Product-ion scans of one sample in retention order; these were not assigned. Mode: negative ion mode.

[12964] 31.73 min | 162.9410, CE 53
MZ;RelativeIntensity [%]
61.9883;100
91.9921;4
98.0597;2

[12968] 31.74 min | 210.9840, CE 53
MZ;RelativeIntensity [%]
63.3431;49
66.2378;54
68.9959;100
71.6435;53
72.8545;58
104.8677;75
134.0517;66

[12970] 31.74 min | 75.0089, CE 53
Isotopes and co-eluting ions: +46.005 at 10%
MZ;RelativeIntensity [%]
55.3429;23
65.9311;24
72.2751;25
75.0090;100

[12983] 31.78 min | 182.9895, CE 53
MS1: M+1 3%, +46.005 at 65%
MZ;RelativeIntensity [%]
68.9958;100
112.9871;27

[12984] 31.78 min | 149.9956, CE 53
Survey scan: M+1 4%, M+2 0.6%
MZ;RelativeIntensity [%]
55.2079;11
58.7218;11
80.2922;12
87.3920;13
93.5348;15
106.0059;51
111.4991;14
149.9956;100

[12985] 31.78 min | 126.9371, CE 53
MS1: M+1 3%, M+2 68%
MZ;RelativeIntensity [%]
82.9466;100
91.9927;8
121.0821;6

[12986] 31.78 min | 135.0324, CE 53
MZ;RelativeIntensity [%]
51.9636;36
65.0144;41
91.9907;100
92.0264;76
99.9271;60
135.0329;99

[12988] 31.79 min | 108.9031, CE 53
MZ;RelativeIntensity [%]
61.7762;89
61.9241;88
63.2762;82
63.4460;81
70.1462;83
78.8171;92
95.7561;100

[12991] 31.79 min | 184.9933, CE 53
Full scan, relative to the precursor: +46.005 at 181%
MZ;RelativeIntensity [%]
68.9958;100
82.9951;17
91.9896;16
114.9905;22
131.8613;16

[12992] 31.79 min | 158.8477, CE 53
MZ;RelativeIntensity [%]
68.9960;100
96.0822;45
135.9982;47
158.8483;76

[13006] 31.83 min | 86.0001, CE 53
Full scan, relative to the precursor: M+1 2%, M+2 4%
MZ;RelativeIntensity [%]
53.8309;4
55.9455;4
84.2749;4
86.0002;100

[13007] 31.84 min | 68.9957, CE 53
MZ;RelativeIntensity [%]
50.6508;93
52.2398;82
53.1951;84
55.9518;100

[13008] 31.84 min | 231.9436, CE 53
MZ;RelativeIntensity [%]
61.9884;100
64.9166;3
91.9897;8
99.9270;14
115.9212;4

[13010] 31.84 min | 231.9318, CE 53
MZ;RelativeIntensity [%]
59.9850;4
61.9883;100
64.9763;3
91.9914;7
99.9269;11
109.1081;3
205.8663;4

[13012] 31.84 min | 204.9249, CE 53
MZ;RelativeIntensity [%]
61.9884;100
79.9578;7
85.0309;7
91.9898;9

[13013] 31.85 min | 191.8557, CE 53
MZ;RelativeIntensity [%]
61.9883;100
91.9933;18
92.9991;32
108.0333;18
145.8638;32
157.8880;16
163.8744;17

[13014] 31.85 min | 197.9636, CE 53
MZ;RelativeIntensity [%]
61.9883;100
63.8831;9
68.9958;37
91.9903;23
131.1247;12
160.8422;18
162.8402;37

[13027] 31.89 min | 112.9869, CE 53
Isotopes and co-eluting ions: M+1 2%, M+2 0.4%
MZ;RelativeIntensity [%]
68.9959;100
112.9870;4

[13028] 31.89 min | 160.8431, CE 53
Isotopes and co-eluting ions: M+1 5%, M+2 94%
MZ;RelativeIntensity [%]
59.8924;4
128.0944;4
134.9777;4
160.8434;100

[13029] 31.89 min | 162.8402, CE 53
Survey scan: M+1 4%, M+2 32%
MZ;RelativeIntensity [%]
61.9883;100
91.9911;3
118.9944;2
162.8405;48

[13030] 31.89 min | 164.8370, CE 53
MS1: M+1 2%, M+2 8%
MZ;RelativeIntensity [%]
53.9905;13
61.9882;72
67.9282;12
89.0411;14
101.0041;14
164.8377;100

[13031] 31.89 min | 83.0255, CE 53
MZ;RelativeIntensity [%]
72.7213;6
83.0255;100

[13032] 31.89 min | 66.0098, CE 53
MZ;RelativeIntensity [%]
66.0098;100

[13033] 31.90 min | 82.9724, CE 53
MZ;RelativeIntensity [%]
50.4527;92
60.2385;98
61.5629;100

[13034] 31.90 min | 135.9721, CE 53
MZ;RelativeIntensity [%]
54.2142;5
56.2322;4
61.9883;100
62.1455;5
73.4779;4
86.7108;6
91.9908;11
135.9729;17

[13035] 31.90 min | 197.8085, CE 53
MZ;RelativeIntensity [%]
55.0478;13
61.9882;100
68.9959;35
91.9896;19
160.8428;18
162.8410;52

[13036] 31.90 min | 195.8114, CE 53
MZ;RelativeIntensity [%]
61.9885;52
91.9913;59
127.9391;28
160.8439;100
195.8119;41

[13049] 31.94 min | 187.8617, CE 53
MZ;RelativeIntensity [%]
61.9883;100
91.9898;4
114.9342;3
141.8695;56
151.8562;3
159.8801;43
187.8615;8

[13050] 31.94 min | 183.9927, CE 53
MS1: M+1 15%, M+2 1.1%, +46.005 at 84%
MZ;RelativeIntensity [%]
50.0359;2
68.9959;100
69.9993;50
91.9897;3
112.9869;11
113.9904;22
156.0320;3

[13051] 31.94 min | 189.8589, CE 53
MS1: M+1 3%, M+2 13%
MZ;RelativeIntensity [%]
61.9884;100
133.9287;5
136.9228;4
143.8666;52
161.8773;31
189.8598;5

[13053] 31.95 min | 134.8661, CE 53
MZ;RelativeIntensity [%]
65.0146;13
91.9925;19
92.0263;18
99.9267;15
134.8666;100

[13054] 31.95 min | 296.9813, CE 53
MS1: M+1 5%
MZ;RelativeIntensity [%]
68.9959;100
79.9577;12
89.9546;8
112.9316;8
119.0518;16
146.1881;7
183.0134;31

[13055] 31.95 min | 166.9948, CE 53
MZ;RelativeIntensity [%]
51.6394;12
57.6002;12
68.9959;100
69.1476;12
86.0423;13
88.1317;13
133.7796;15
146.5229;14
161.3336;13
162.1780;15

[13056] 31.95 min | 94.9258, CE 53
MZ;RelativeIntensity [%]
88.9950;38
91.9893;52
91.9942;49
94.9257;100

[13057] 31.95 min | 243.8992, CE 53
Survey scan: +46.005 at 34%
MZ;RelativeIntensity [%]
61.9884;100
63.9723;8
89.9267;9
136.0868;10

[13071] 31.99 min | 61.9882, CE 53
MZ;RelativeIntensity [%]
61.9883;100

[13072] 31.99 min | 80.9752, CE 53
MZ;RelativeIntensity [%]
50.4316;85
62.5243;100

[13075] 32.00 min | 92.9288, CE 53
MZ;RelativeIntensity [%]
64.0067;49
65.0146;100
65.9986;18
66.0099;18
92.9290;64

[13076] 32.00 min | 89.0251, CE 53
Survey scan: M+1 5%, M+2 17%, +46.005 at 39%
MZ;RelativeIntensity [%]
60.6232;8
67.2522;11
70.8706;11
74.4840;10
89.0253;100

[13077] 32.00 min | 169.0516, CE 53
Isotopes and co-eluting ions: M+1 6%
MZ;RelativeIntensity [%]
57.4646;44
60.1547;50
62.3430;51
82.3759;42
83.0143;74
85.2442;50
91.9914;100
97.6830;50
99.8695;54
149.5605;56

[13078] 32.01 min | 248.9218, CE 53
MZ;RelativeIntensity [%]
61.9883;20
82.6604;17
90.7084;17
99.9267;100
107.2650;20
109.6192;15
136.6289;14

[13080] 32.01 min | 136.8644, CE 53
MZ;RelativeIntensity [%]
60.9522;19
65.9986;19
79.9578;22
83.1201;19
93.0355;24
136.8642;100

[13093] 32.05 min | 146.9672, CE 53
MZ;RelativeIntensity [%]
61.9883;100

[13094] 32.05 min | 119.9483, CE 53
MZ;RelativeIntensity [%]
61.9883;100

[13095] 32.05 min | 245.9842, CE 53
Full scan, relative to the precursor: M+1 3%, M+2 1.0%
MZ;RelativeIntensity [%]
61.9883;100

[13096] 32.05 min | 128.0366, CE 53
MZ;RelativeIntensity [%]
67.9806;26
74.8986;25
125.9486;27
128.0368;100

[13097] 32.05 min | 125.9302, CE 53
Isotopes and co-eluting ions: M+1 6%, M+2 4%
MZ;RelativeIntensity [%]
65.7697;23
65.9988;31
69.6181;22
77.3027;26
125.9307;100

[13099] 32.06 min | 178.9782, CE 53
MZ;RelativeIntensity [%]
57.5557;16
60.4111;16
78.2791;15
79.2671;17
84.9911;100
88.7683;19
89.4650;17
109.8580;16
135.3533;17
150.3317;18

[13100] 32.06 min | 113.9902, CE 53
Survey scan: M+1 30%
MZ;RelativeIntensity [%]
61.9482;24
65.0615;28
68.9959;78
69.9994;100
91.9903;35

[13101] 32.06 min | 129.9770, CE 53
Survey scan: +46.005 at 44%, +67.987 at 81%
MZ;RelativeIntensity [%]
61.9884;100
80.7094;8
82.5856;11
88.7070;9
91.9933;10

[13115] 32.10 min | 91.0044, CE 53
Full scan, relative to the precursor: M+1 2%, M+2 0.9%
MZ;RelativeIntensity [%]
57.4158;100

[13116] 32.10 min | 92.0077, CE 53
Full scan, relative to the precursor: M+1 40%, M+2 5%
MZ;RelativeIntensity [%]
51.9884;100
65.8839;98
69.0119;95

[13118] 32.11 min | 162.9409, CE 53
MZ;RelativeIntensity [%]
55.9045;2
61.0712;2
61.9884;100
82.9176;2
91.9916;2
118.9946;4

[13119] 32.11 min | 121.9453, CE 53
MZ;RelativeIntensity [%]
51.1037;2
61.9883;100
65.2183;2

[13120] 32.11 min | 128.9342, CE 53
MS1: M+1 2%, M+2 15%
MZ;RelativeIntensity [%]
51.5817;10
54.4530;10
59.2708;10
62.6091;11
63.8579;9
70.3792;9
72.6331;9
75.5306;10
84.9436;100
111.6213;10

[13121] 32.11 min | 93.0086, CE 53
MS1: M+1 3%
MZ;RelativeIntensity [%]
62.9361;17
65.0146;80
65.9988;20
93.0104;100

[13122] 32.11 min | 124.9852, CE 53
MZ;RelativeIntensity [%]
55.9291;3
61.9884;100
63.9975;3
69.8808;4
96.9611;8
118.1416;3

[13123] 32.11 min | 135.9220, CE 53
MZ;RelativeIntensity [%]
50.9987;5
61.9883;100
77.0494;5
78.9850;5

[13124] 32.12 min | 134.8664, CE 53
MZ;RelativeIntensity [%]
65.0145;10
91.9887;8
91.9938;9
92.0263;27
98.9481;7
99.9269;17
134.8670;100

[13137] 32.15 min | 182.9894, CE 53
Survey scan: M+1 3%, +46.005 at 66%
MZ;RelativeIntensity [%]
68.9958;100
112.9871;27

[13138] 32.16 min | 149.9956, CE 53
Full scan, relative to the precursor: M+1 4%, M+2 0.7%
MZ;RelativeIntensity [%]
50.9777;10
88.8733;13
91.9896;15
99.9115;16
106.0060;55
149.9959;100

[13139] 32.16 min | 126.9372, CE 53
MZ;RelativeIntensity [%]
60.0039;6
62.0133;5
65.9559;5
72.0360;5
74.0772;5
82.9466;100
91.9910;14

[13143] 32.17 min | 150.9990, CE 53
MZ;RelativeIntensity [%]
51.1898;58
53.8412;58
67.8165;66
92.9290;100
101.4004;74
105.6487;66
108.0213;70
136.5422;85

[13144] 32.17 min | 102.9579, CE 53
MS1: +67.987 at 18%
MZ;RelativeIntensity [%]
59.0138;55
61.9884;100
86.7115;32

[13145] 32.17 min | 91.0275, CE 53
MZ;RelativeIntensity [%]
52.4094;100

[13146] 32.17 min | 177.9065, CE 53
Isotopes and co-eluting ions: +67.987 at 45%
MZ;RelativeIntensity [%]
50.9935;11
59.9348;13
61.9884;100
91.9929;20

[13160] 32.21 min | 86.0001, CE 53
MZ;RelativeIntensity [%]
57.2217;4
60.2734;4
69.5148;4
73.7173;4
86.0002;100

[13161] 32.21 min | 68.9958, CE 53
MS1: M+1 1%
MZ;RelativeIntensity [%]
60.5065;100

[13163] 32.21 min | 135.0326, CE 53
MZ;RelativeIntensity [%]
65.0146;80
70.9461;50
91.9911;74
92.0263;100
99.9268;80
135.0330;96

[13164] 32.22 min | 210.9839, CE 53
MZ;RelativeIntensity [%]
68.9961;100
78.2639;38
89.4970;42
92.6030;42
95.4359;45
145.8931;53
152.1513;49
156.3210;53
188.4521;51

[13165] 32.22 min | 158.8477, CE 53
MZ;RelativeIntensity [%]
56.9741;81
72.9941;80
73.0243;76
91.9893;100
99.0728;87
129.8504;72

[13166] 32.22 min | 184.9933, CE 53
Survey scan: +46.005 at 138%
MZ;RelativeIntensity [%]
54.0654;10
62.0200;10
64.0029;9
68.9959;100
77.9635;11
92.9287;11
114.9914;18

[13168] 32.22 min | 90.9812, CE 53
MZ;RelativeIntensity [%]
52.9087;72
55.1883;73
56.9848;74
78.3489;100
79.4927;83

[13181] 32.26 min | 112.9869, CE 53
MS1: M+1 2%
MZ;RelativeIntensity [%]
68.9958;100
112.9870;4

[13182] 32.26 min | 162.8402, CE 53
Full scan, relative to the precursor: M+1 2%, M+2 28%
MZ;RelativeIntensity [%]
61.9883;100
118.9941;3
162.8407;47

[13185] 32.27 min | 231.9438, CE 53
MZ;RelativeIntensity [%]
61.9883;100
64.9762;3
70.9557;3
91.9908;9
99.9274;13
108.8622;4
121.1447;4
157.8989;4

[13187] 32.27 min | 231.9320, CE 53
MZ;RelativeIntensity [%]
58.9372;4
61.9884;100
89.9285;4
91.9889;4
94.8958;3
99.9269;12
112.0930;5

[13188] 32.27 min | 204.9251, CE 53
MZ;RelativeIntensity [%]
56.2925;7
61.2857;7
61.9882;100
76.6110;7
91.9884;10
120.0342;7
157.4540;8

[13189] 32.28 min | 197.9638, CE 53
MZ;RelativeIntensity [%]
51.0049;11
61.9883;100
68.9958;47
75.0378;14
162.8403;64
167.9872;16

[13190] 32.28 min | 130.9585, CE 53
MZ;RelativeIntensity [%]
54.0824;60
80.2442;57
84.2311;69
86.6706;62
86.9408;100
117.7973;63

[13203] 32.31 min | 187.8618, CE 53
MZ;RelativeIntensity [%]
61.9883;100
91.9899;5
141.8695;52
159.8802;51
187.8625;6

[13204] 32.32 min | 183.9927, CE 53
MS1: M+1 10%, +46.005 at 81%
MZ;RelativeIntensity [%]
59.9273;2
68.9958;100
69.9992;52
91.9909;4
92.9981;2
112.9875;12
113.9904;21

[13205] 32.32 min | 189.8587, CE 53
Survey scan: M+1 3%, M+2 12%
MZ;RelativeIntensity [%]
61.9883;100
62.9278;3
91.9916;5
95.0276;4
110.9542;4
126.1528;3
143.8665;50
161.8773;29
169.0629;4
189.8595;4

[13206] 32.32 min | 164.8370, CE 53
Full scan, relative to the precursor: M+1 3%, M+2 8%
MZ;RelativeIntensity [%]
55.0900;14
55.2120;14
60.7465;17
61.9884;63
71.2967;17
142.4343;17
156.5212;18
164.8373;100

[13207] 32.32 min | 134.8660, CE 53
MZ;RelativeIntensity [%]
65.0143;8
91.9930;7
92.0261;13
99.9270;14
134.8669;100

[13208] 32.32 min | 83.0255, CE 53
MZ;RelativeIntensity [%]
53.0233;5
59.5402;7
64.7709;6
83.0257;100

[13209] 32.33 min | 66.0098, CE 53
MZ;RelativeIntensity [%]
64.7600;1
66.0098;100

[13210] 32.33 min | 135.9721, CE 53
MZ;RelativeIntensity [%]
61.9884;100
84.9051;4
119.9256;5
135.9723;22

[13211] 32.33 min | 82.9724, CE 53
MZ;RelativeIntensity [%]
50.2974;85
60.4514;95
69.1798;100

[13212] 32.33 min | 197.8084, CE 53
MZ;RelativeIntensity [%]
58.9234;13
61.9884;100
68.9958;32
87.8708;14
91.9907;31
162.8407;41
187.2040;14
197.8088;17

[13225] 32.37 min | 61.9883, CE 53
MZ;RelativeIntensity [%]
61.9883;100

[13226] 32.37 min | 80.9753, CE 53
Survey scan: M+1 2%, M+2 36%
MZ;RelativeIntensity [%]
56.0062;100
67.2428;82
75.2746;72

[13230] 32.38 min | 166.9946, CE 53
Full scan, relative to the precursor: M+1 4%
MZ;RelativeIntensity [%]
56.0037;11
61.9352;10
68.9958;100
72.9376;11
88.0297;10
140.9818;13

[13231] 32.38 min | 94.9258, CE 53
MZ;RelativeIntensity [%]
61.0206;33
68.4105;42
68.7673;42
94.9261;100

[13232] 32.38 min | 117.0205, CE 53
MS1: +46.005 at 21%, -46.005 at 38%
MZ;RelativeIntensity [%]
59.9986;11
61.9481;13
73.0299;62
99.9270;100
117.0208;22

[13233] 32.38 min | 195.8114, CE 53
MZ;RelativeIntensity [%]
61.9883;51
72.9302;23
86.0076;21
91.9899;45
160.8431;100
195.8117;34

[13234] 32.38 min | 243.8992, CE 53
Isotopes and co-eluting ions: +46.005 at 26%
MZ;RelativeIntensity [%]
59.0330;10
61.9884;100
91.9883;16
91.9932;17
101.8784;12
156.8211;14

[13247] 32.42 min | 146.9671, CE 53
MZ;RelativeIntensity [%]
61.9883;100

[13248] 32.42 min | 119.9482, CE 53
MZ;RelativeIntensity [%]
61.9883;100

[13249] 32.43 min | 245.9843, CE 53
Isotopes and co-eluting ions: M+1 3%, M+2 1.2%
MZ;RelativeIntensity [%]
61.9884;100

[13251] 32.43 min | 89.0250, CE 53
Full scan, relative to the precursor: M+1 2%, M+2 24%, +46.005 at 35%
MZ;RelativeIntensity [%]
66.3336;9
89.0251;100

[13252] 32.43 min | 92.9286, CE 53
MZ;RelativeIntensity [%]
63.0804;18
64.0068;48
65.0145;100
65.9986;40
75.9493;19
92.9287;96

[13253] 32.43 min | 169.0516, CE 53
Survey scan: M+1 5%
MZ;RelativeIntensity [%]
66.9753;53
83.0143;75
85.0300;100
91.9911;96

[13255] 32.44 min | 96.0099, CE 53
MZ;RelativeIntensity [%]
50.0034;60
53.9377;10
68.0142;100
74.0209;13
96.0101;41

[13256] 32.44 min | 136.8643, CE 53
MZ;RelativeIntensity [%]
65.9986;29
79.9578;17
81.0704;17
91.9913;20
95.1229;17
136.8641;100

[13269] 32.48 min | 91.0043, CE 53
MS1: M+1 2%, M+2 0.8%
MZ;RelativeIntensity [%]
59.2045;80
68.6260;90
77.6171;88
86.7187;100

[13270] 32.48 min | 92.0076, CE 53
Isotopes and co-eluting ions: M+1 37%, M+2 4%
MZ;RelativeIntensity [%]
51.1687;100

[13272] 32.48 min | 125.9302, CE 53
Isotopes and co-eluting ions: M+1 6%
MZ;RelativeIntensity [%]
60.0793;18
65.9986;27
91.9920;27
125.9303;100

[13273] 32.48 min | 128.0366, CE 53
MZ;RelativeIntensity [%]
64.9695;59
67.0055;49
69.8954;55
69.9793;55
91.9908;100
115.1517;54
128.0370;69

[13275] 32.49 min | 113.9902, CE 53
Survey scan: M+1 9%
MZ;RelativeIntensity [%]
53.3594;34
55.8309;29
59.1033;30
63.4633;31
68.9959;86
69.9994;100
107.3247;37

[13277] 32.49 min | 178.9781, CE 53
MZ;RelativeIntensity [%]
51.8931;16
54.2468;16
59.5667;17
67.1612;18
84.9911;100
85.6192;19
91.9917;22
96.7963;22

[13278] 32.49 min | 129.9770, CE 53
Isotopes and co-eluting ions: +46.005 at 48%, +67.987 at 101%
MZ;RelativeIntensity [%]
53.3424;8
58.2357;6
61.9883;100
64.5798;7
71.5262;6
78.7973;7
87.2019;6
94.2557;7
95.4030;7
102.0826;8

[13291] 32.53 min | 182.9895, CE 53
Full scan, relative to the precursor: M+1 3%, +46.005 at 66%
MZ;RelativeIntensity [%]
68.9958;100
112.9870;28

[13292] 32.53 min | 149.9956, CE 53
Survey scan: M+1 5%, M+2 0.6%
MZ;RelativeIntensity [%]
66.9210;18
106.0060;53
122.0014;23
149.9961;100

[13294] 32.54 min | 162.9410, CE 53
MZ;RelativeIntensity [%]
61.9883;100
84.8949;2
118.9941;3

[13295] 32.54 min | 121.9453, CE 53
MZ;RelativeIntensity [%]
55.0644;2
61.9883;100
91.9912;4
94.0312;3
96.0305;2

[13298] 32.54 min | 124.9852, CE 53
MZ;RelativeIntensity [%]
61.9883;100
82.8868;3
91.9904;4
96.9609;7

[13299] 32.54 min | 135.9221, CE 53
MZ;RelativeIntensity [%]
61.9884;100
72.9059;4
91.9885;6

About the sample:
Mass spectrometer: Thermo Q Exactive Orbitrap
Run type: pooled QC
Sample: material: Duodenum; chromatography: HILIC; Merck SeQuant ZIC-HILIC (150 x 2.1 mm, 5 µm); treatment group: Quality Control
Study: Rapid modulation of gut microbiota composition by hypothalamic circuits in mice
